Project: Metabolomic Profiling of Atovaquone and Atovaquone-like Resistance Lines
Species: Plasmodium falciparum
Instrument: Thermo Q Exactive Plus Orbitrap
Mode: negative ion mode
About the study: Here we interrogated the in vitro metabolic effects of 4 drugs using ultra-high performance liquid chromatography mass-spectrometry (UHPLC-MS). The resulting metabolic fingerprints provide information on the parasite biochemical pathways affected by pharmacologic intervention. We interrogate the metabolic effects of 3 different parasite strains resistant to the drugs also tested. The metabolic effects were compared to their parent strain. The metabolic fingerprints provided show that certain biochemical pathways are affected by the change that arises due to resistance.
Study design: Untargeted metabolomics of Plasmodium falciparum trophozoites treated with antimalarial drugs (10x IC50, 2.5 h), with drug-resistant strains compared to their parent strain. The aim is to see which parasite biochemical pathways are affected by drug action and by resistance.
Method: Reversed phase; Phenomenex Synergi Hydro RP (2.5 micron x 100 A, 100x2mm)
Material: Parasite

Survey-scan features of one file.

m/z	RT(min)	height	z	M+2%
196.134	10.69	8.4e4	-	-
336.195	10.69	8.3e4	-	-
357.240	10.69	7.3e4	-	-
343.260	10.69	7.1e4	-	-
333.195	10.69	6.6e4	-	-
306.184	10.69	6.1e4	-	-
282.208	10.69	5.9e4	-	-
300.218	10.69	5.2e4	-	-
270.171	10.69	4.9e4	-	-
189.008	10.70	2.6e5	-	-
131.035	10.70	1.5e5	-	-
283.029	10.70	1.5e5	-	-
290.198	10.70	1.1e5	-	-
359.292	10.70	1.0e5	-	-
186.041	10.70	9.9e4	-	-
275.045	10.70	7.5e4	-	-
320.200	10.70	6.6e4	-	-
340.995	10.70	5.6e4	-	-
323.229	10.70	5.0e4	-	-
287.198	10.70	4.9e4	-	-
192.959	10.71	3.1e5	-	-
343.033	10.71	1.2e5	-	-
463.013	10.71	1.1e5	-	-
289.024	10.71	1.1e5	-	-
158.939	10.71	1.1e5	-	-
396.982	10.71	8.8e4	-	-
274.962	10.71	8.5e4	-	-
202.027	10.71	8.2e4	-	-
188.972	10.71	7.8e4	-	-
187.010	10.71	7.0e4	-	-
400.978	10.71	5.4e4	-	-
456.996	10.72	2.5e5	1	-
366.994	10.72	1.5e5	-	-
210.932	10.72	1.4e5	-	-
254.959	10.72	1.4e5	-	-
237.975	10.72	1.2e5	-	-
360.977	10.72	1.2e5	-	-
231.019	10.72	1.0e5	-	-
194.956	10.72	9.6e4	-	-
403.024	10.72	6.8e4	-	-
472.968	10.72	6.5e4	-	-
538.999	10.72	6.4e4	-	-
359.015	10.72	6.2e4	-	-
442.980	10.72	5.3e4	-	-
270.975	10.72	5.2e4	-	-
498.984	10.72	5.0e4	-	-
313.022	10.72	4.7e4	-	-
390.965	10.73	2.4e5	1	90
249.978	10.73	1.6e5	-	-
204.965	10.73	1.1e5	-	-
416.981	10.73	6.2e4	-	-
530.160	10.73	6.0e4	-	-
302.999	10.73	6.0e4	-	-
232.998	10.73	5.8e4	-	-
184.887	10.73	5.8e4	-	-
240.968	10.73	5.7e4	-	-
376.949	10.73	4.7e4	-	-
329.017	10.74	1.5e5	-	-
230.980	10.74	1.3e5	-	-
394.961	10.74	8.2e4	-	-
174.955	10.74	7.7e4	-	-
474.968	10.74	7.4e4	-	-
313.982	10.74	7.2e4	-	-
327.956	10.74	4.8e4	-	-
238.969	10.75	2.1e5	-	-
291.989	10.75	1.7e5	-	-
398.982	10.75	1.4e5	-	-
268.942	10.75	1.4e5	-	-
358.155	10.75	8.1e4	-	-
219.977	10.75	6.8e4	-	-
210.928	10.75	5.9e4	-	-
220.960	10.76	2.1e5	-	-
263.994	10.76	1.8e5	-	-
208.931	10.76	1.7e5	-	-
222.956	10.76	8.3e4	-	-
202.965	10.76	7.7e4	-	-
218.981	10.76	7.0e4	-	-
237.972	10.76	6.2e4	-	-
304.959	10.76	5.5e4	-	-
527.338	10.76	4.6e4	-	-
390.144	10.77	2.1e5	1	42
218.960	10.77	1.7e5	-	-
454.174	10.77	1.7e5	-	-
302.963	10.77	1.4e5	-	-
388.143	10.77	8.0e4	-	-
300.963	10.77	6.6e4	-	-
472.146	10.77	5.7e4	-	-
162.839	10.82	8.2e4	-	-
160.842	10.85	9.1e4	-	-
259.999	10.86	5.4e4	-	-
276.199	10.92	2.4e5	-	-
306.229	10.92	1.2e5	-	-
376.119	10.92	5.9e4	-	-
272.140	10.94	9.5e4	-	-
119.035	10.95	5.5e4	-	-
366.178	11.00	7.0e4	-	-
274.202	11.01	1.6e5	-	-
206.119	11.01	7.2e4	-	-
275.203	11.01	6.0e4	-	-
282.169	11.02	1.6e5	-	-
326.195	11.02	6.1e4	-	-
364.172	11.02	6.0e4	-	-
216.188	11.02	5.3e4	-	-
378.188	11.04	2.2e5	-	-
451.352	11.04	5.5e4	-	-
340.211	11.04	5.0e4	-	-
344.281	11.06	6.2e4	-	-
144.030	11.08	8.9e4	-	-
429.370	11.08	5.3e4	-	-
320.236	11.08	4.6e4	-	-
390.286	11.10	6.1e4	-	-
166.087	11.19	9.6e4	-	-
346.056	11.25	1.5e5	-	-
221.004	11.26	1.1e5	-	-
233.979	11.26	4.8e4	-	-
185.007	11.27	6.1e4	-	-
177.077	11.29	1.2e5	-	-
243.049	11.29	5.1e4	-	-
166.051	11.35	4.6e4	-	-
244.046	11.38	1.1e5	-	-
387.027	11.38	8.0e4	-	-
201.038	11.38	7.9e4	-	-
143.035	11.38	7.2e4	-	-
213.026	11.38	5.0e4	-	-
238.085	11.39	6.7e4	-	-
404.302	11.39	6.6e4	-	-
388.271	11.40	6.9e4	-	-
219.087	11.43	2.9e5	1	-
116.035	11.43	2.3e5	-	-
216.160	11.49	2.1e5	-	-
262.130	11.49	1.6e5	-	-
277.129	11.52	6.5e4	-	-
263.114	11.56	8.0e4	-	-
211.056	11.57	1.3e5	-	-
146.025	11.57	5.1e4	-	-
204.124	11.63	1.9e5	-	-
345.010	11.66	6.2e4	-	-
261.134	11.67	1.0e5	-	-
237.036	11.68	7.2e4	-	-
208.075	11.72	1.5e5	-	-
164.889	11.72	1.1e5	-	-
181.048	11.72	9.3e4	-	-
159.894	11.72	8.1e4	-	-
167.020	11.72	6.9e4	-	-
228.041	11.72	6.4e4	-	-
263.007	11.73	2.7e5	-	-
169.012	11.73	9.9e4	-	-
145.004	11.73	6.8e4	-	-
280.159	11.73	5.2e4	-	-
255.073	11.74	7.8e4	-	-
390.232	11.77	6.6e4	-	-
189.058	11.78	1.5e5	-	-
213.075	11.78	1.2e5	-	-
161.890	11.78	6.9e4	-	-
229.038	11.78	4.7e4	-	-
195.099	11.80	6.4e4	-	-
205.072	11.81	1.4e5	-	-
246.135	11.82	3.0e5	-	-
362.051	11.82	6.6e4	-	-
257.187	11.82	5.2e4	-	-
327.038	11.83	3.1e5	1	-
203.056	11.83	1.6e5	-	-
222.090	11.83	1.4e5	-	-
261.007	11.83	1.1e5	-	-
286.239	11.83	6.9e4	-	-
202.903	11.83	5.2e4	-	-
417.334	11.83	5.2e4	-	-
263.012	11.83	5.0e4	-	-
393.289	11.83	4.9e4	-	-
158.893	11.83	4.7e4	-	-
223.059	11.84	9.1e4	-	-
163.890	11.84	4.6e4	-	-
133.031	11.85	5.4e4	-	-
160.889	11.85	4.7e4	-	-
265.003	11.87	1.1e5	-	-
162.888	11.87	8.5e4	-	-
158.890	11.88	7.1e4	-	-
265.031	11.96	1.6e5	-	-
213.075	11.96	1.1e5	-	-
355.069	11.96	9.7e4	-	-
161.894	11.96	5.1e4	-	-
246.038	11.97	7.9e4	-	-
227.054	12.00	8.7e4	-	-
202.126	12.00	5.2e4	-	-
196.092	12.04	2.3e5	-	-
333.055	12.04	1.4e5	-	-
158.983	12.04	6.3e4	-	-
252.055	12.04	6.3e4	-	-
259.014	12.05	5.3e4	-	-
114.092	12.06	3.1e5	-	-
291.038	12.06	8.3e4	-	-
265.169	12.08	9.0e4	-	-
225.038	12.08	6.2e4	-	-
248.150	12.08	4.9e4	-	-
293.062	12.08	4.7e4	-	-
247.174	12.11	9.2e4	-	-
155.091	12.11	6.4e4	-	-
115.021	12.12	5.1e4	-	-
211.059	12.14	1.8e5	-	-
185.022	12.14	7.7e4	-	-
